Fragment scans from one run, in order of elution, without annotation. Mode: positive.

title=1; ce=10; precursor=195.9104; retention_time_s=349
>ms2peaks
155.0344 , 100; 138.9016 , 87; 127.9624 , 73; 132.9780 , 63; 115.9617 , 62; 68.9330 , 50
END

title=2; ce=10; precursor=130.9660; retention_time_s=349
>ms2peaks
117.0445 , 100; 79.9827 , 63; 69.0106 , 56; 62.0804 , 55; 72.9544 , 52
END

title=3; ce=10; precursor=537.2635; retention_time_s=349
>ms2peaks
537.2662 , 100; 261.0537 , 49; 437.1776 , 45; 507.2528 , 37; 291.8396 , 23; 92.0553 , 20; 273.3121 , 20; 303.9702 , 20; 422.3625 , 20; 428.1913 , 20
497.4003 , 20; 83.8751 , 19; 188.0159 , 19
END

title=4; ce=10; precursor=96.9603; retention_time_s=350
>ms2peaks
68.7414 , 100; 91.4273 , 95; 60.0941 , 90; 71.1706 , 90; 87.3305 , 90; 56.6394 , 84; 69.3989 , 84; 71.4770 , 84; 88.3279 , 84; 92.6458 , 84
63.0966 , 84
END

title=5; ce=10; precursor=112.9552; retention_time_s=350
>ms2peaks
97.0333 , 100; 52.6103 , 93; 71.9693 , 93; 107.4437 , 93
END

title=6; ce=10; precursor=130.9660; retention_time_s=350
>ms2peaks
129.0686 , 100; 73.6735 , 46; 109.3910 , 43; 63.6284 , 41; 51.5238 , 38; 57.6839 , 38; 74.9266 , 38; 90.8192 , 38; 106.0224 , 38; 106.4166 , 38
END

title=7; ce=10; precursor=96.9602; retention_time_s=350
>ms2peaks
68.3026 , 100; 89.8035 , 83; 75.5876 , 66; 58.9304 , 64; 77.6215 , 62; 79.0819 , 43; 50.4186 , 42; 54.1878 , 28; 79.7463 , 28; 76.2777 , 28
51.5678 , 26; 56.4687 , 26; 78.4438 , 26
END

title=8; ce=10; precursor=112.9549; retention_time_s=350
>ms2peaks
76.9528 , 100; 68.8901 , 90; 68.0207 , 85; 105.0015 , 85
END

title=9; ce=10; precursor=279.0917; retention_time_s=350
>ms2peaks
201.0460 , 100; 147.0816 , 24; 200.8054 , 17; 96.9949 , 17; 249.0688 , 17; 171.8634 , 15; 191.1400 , 15; 169.9043 , 13; 219.8574 , 12; 57.0064 , 10
154.8943 , 10; 192.8863 , 10; 225.9503 , 10; 99.9377 , 10; 127.9432 , 10; 256.7426 , 10
END

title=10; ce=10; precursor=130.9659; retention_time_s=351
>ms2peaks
129.1501 , 100
END

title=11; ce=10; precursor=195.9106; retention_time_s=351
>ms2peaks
94.9674 , 100; 63.0165 , 76; 133.6945 , 76; 71.6672 , 71; 73.2527 , 71; 75.2928 , 71; 131.6814 , 71; 87.2941 , 71; 52.2747 , 70; 54.0049 , 67
77.4723 , 67; 81.7610 , 67; 103.6728 , 67; 120.6251 , 67
END

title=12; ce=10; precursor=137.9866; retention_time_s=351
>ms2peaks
98.9607 , 100; 98.9578 , 86; 52.9008 , 44; 87.1016 , 41; 130.1722 , 41
END

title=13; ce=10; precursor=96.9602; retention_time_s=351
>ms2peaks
54.8808 , 100; 54.9112 , 4; 54.8914 , 4
END

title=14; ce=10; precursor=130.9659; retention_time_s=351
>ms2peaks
111.4966 , 100; 125.3767 , 94; 94.7325 , 88; 73.2430 , 82; 119.8894 , 82
END

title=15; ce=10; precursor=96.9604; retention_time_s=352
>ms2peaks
79.0523 , 100; 63.0967 , 100; 91.4263 , 92; 64.9212 , 58; 71.2850 , 58; 79.0236 , 58
END

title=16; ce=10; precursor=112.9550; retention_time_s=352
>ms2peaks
74.7615 , 100; 64.4528 , 29; 74.3221 , 23; 55.4030 , 21; 66.4720 , 21
END

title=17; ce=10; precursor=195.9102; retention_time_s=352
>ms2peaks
153.0544 , 100; 72.9362 , 91; 138.9635 , 75; 117.9320 , 59; 111.9353 , 48; 103.0104 , 34; 68.9627 , 32
END

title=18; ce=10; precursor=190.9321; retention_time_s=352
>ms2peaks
131.9280 , 100; 107.0488 , 64; 60.0361 , 62; 135.0431 , 61; 162.1167 , 54
END

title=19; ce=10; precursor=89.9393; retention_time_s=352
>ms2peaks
79.6699 , 100; 86.4789 , 64
END

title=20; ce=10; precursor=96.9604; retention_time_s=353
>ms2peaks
64.2354 , 100; 75.8620 , 90; 81.5556 , 85; 53.4730 , 79; 56.0687 , 79; 64.9538 , 79; 66.4471 , 79; 82.0982 , 79
END

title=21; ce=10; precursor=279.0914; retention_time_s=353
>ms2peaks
208.9500 , 100; 201.0415 , 68; 132.8960 , 53; 159.0808 , 48; 174.0537 , 48; 240.8791 , 44; 202.0499 , 42; 279.0943 , 36; 201.2030 , 30; 201.0482 , 29
120.0329 , 27; 151.9017 , 26
END

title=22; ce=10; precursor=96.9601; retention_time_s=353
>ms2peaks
82.6725 , 100; 77.2419 , 18; 83.1342 , 11; 78.5542 , 11; 82.7102 , 4; 92.5457 , 3
END

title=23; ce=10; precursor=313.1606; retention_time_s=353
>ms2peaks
299.1092 , 100; 313.1591 , 55; 205.0974 , 14; 108.1066 , 10; 226.8771 , 10; 188.9219 , 9; 244.7626 , 9; 288.7943 , 9
END

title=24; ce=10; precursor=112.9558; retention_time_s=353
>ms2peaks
54.0740 , 100; 88.0673 , 77; 111.1752 , 62; 95.4638 , 48; 92.6228 , 46; 101.1824 , 45; 68.7397 , 29; 51.8585 , 27; 89.0276 , 27; 93.8441 , 25
END

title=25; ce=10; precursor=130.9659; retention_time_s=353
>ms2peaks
95.8596 , 100; 122.4199 , 100; 73.9633 , 94; 74.9367 , 94; 125.8159 , 94; 53.4999 , 93; 58.8717 , 88
END

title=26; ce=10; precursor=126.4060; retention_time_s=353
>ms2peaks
52.4789 , 100; 85.3788 , 94; 85.9732 , 94; 118.8698 , 88
END

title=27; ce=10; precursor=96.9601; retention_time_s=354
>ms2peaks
70.1371 , 100; 68.5712 , 94; 75.2181 , 94; 80.0186 , 94; 61.2399 , 88
END

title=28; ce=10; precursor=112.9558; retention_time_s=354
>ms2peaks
50.2917 , 100; 70.1709 , 100; 95.1954 , 100; 98.9761 , 100; 75.7121 , 100; 57.3227 , 99
END

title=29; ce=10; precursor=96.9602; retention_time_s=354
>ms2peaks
77.6426 , 100; 52.5695 , 40; 52.0285 , 36; 64.9566 , 36; 81.8673 , 36
END

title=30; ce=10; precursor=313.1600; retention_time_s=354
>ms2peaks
313.1620 , 100; 303.2614 , 11; 269.2399 , 10; 95.9924 , 7; 157.8886 , 6; 185.2121 , 6; 122.9428 , 6; 168.0860 , 6; 191.1120 , 6
END

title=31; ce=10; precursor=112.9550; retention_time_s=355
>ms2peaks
53.9477 , 100; 63.1295 , 45; 82.8334 , 45; 55.1025 , 42; 57.7885 , 42
END

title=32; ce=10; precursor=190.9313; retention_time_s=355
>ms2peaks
113.4921 , 100; 62.7500 , 20; 104.7974 , 5; 133.8153 , 5; 113.5352 , 4; 136.3118 , 3
END

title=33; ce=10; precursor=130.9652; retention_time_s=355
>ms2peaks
71.9301 , 100; 93.5997 , 84; 113.5434 , 58; 53.6673 , 52; 60.5810 , 51; 60.0683 , 45; 66.1046 , 45; 94.1619 , 45; 122.2725 , 45
END

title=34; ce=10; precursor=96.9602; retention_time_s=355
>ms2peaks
72.4875 , 100; 54.8724 , 81; 62.8571 , 81; 89.8938 , 80; 51.8238 , 79; 74.5506 , 75; 81.1860 , 75; 82.0102 , 75
END

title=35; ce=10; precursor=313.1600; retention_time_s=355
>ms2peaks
213.0911 , 100; 313.1583 , 83; 275.0938 , 83; 121.9754 , 78; 184.0099 , 78; 180.1278 , 70; 306.8692 , 70; 95.0973 , 61
END

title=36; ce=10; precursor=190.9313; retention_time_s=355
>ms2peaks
131.9238 , 100; 145.1748 , 94; 149.9525 , 94; 138.0067 , 88
END

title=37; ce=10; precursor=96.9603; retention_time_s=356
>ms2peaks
64.5739 , 100; 69.7069 , 14; 86.7595 , 9; 64.6072 , 4
END

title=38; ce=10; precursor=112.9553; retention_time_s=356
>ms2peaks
76.1802 , 100; 94.6694 , 100; 52.6319 , 94; 60.8749 , 94; 68.0882 , 94; 73.7439 , 94; 84.2601 , 94; 86.6276 , 94; 103.6854 , 94; 51.1903 , 88
88.8174 , 88; 93.7510 , 88; 100.2601 , 88
END

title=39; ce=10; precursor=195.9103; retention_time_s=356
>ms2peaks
72.9378 , 100; 117.9352 , 58; 113.9374 , 53; 158.9599 , 50; 96.9605 , 42; 72.9351 , 42; 128.9984 , 29
END

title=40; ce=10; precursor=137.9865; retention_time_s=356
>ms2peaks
60.2092 , 100; 96.9610 , 6; 60.2412 , 4
END

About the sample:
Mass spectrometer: Waters SYNAPT G2-S
